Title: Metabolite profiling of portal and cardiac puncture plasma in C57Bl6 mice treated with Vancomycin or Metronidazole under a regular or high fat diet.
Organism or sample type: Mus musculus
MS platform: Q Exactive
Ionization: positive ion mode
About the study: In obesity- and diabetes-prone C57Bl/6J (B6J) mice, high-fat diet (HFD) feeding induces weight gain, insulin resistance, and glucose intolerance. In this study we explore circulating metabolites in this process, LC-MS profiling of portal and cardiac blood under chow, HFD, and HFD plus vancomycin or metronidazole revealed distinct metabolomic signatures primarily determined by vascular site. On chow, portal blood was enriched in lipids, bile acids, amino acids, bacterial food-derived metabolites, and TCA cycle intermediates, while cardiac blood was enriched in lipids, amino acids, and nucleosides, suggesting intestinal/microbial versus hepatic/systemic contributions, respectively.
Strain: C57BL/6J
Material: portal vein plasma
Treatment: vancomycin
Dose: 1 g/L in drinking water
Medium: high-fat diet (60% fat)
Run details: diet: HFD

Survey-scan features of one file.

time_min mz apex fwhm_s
1.73 331.245 5.9e5 4
1.73 425.212 4.2e5 3
1.73 388.157 4.0e5 3
1.73 400.239 4.0e5 3
1.73 388.266 3.6e5 5
1.73 646.608 3.0e5 2
1.73 478.231 2.8e5 3
1.73 611.371 2.5e5 3
1.74 606.417 2.1e6 4
1.74 497.269 2.0e6 3
1.74 511.285 1.5e6 3
1.74 465.243 1.3e6 5
1.74 385.219 1.1e6 3
1.74 648.624 1.1e6 3
1.74 431.297 1.1e6 5
1.74 434.308 9.0e5 4
1.74 597.266 7.6e5 2
1.74 361.238 6.3e5 5
1.74 546.360 6.1e5 5
1.74 623.612 5.7e5 3
1.74 371.204 5.6e5 3
1.74 620.592 5.4e5 3
1.74 650.638 4.3e5 3
1.74 411.234 4.0e5 5
1.74 592.402 3.8e5 3
1.74 413.214 3.5e5 10
1.74 315.131 2.6e5 6
1.74 636.623 2.3e5 2
1.74 560.229 2.2e5 3
1.74 518.330 9.6e5 5
1.74 385.256 7.8e5 3
1.74 437.212 7.6e5 5
1.74 657.250 5.8e5 3
1.74 425.250 5.4e5 5
1.74 238.179 4.7e5 4
1.74 655.271 4.0e5 5
1.74 630.613 3.2e5 3
1.74 289.162 2.5e5 7
1.74 236.221 2.0e5 3
1.75 317.230 1.5e6 3
1.75 420.293 1.2e6 3
1.75 299.219 1.0e6 4
1.75 430.240 8.7e5 3
1.75 273.215 3.6e5 4
1.75 411.196 3.0e5 2
1.75 385.292 2.8e5 3
1.75 602.583 2.1e5 2
1.75 243.194 2.0e5 3
1.75 360.235 2.6e6 4
1.75 256.189 2.4e6 4
1.75 267.170 1.9e6 3
1.75 392.225 1.8e6 3
1.75 622.608 9.6e5 3
1.75 403.266 8.4e5 6
1.75 157.121 4.1e5 4
1.75 397.219 3.8e5 5
1.75 217.142 3.0e5 3
1.75 288.215 2.8e5 5
1.75 302.230 2.4e5 8
1.75 174.148 2.3e5 3
1.75 621.596 2.3e5 2
1.75 203.090 1.9e5 4
1.75 205.142 1.9e5 2
1.75 170.117 1.8e5 4
1.75 483.253 1.5e6 3
1.75 406.277 1.2e6 3
1.75 578.386 1.1e6 3
1.75 375.199 9.5e5 3
1.75 371.240 9.4e5 3
1.75 279.111 4.1e5 5
1.75 604.599 3.3e5 3
1.75 287.220 3.1e5 4
1.75 267.194 3.0e5 3
1.75 265.102 2.8e5 3
1.75 325.235 2.6e5 4
1.75 277.178 1.9e5 5
1.75 327.250 1.7e5 5
1.75 337.235 1.7e5 1
1.76 461.272 2.4e6 3
1.76 389.286 1.7e6 3
1.76 346.220 1.4e6 5
1.76 364.230 1.0e6 4
1.76 156.137 6.4e5 4
1.76 207.137 5.5e5 6
1.76 341.229 4.9e5 6
1.76 129.090 4.5e5 7
1.76 255.194 3.6e5 5
1.76 265.178 3.1e5 5
1.76 211.108 3.0e5 3
1.76 269.209 3.0e5 6
1.76 441.245 3.0e5 7
1.76 357.188 2.5e5 2
1.76 101.059 2.4e5 5
1.76 432.189 2.6e6 4
1.76 447.256 2.0e6 3
1.76 332.204 1.8e6 3
1.76 371.276 1.6e6 2
1.76 378.209 1.0e6 3
1.76 246.168 8.8e5 5
1.76 392.261 8.1e5 4
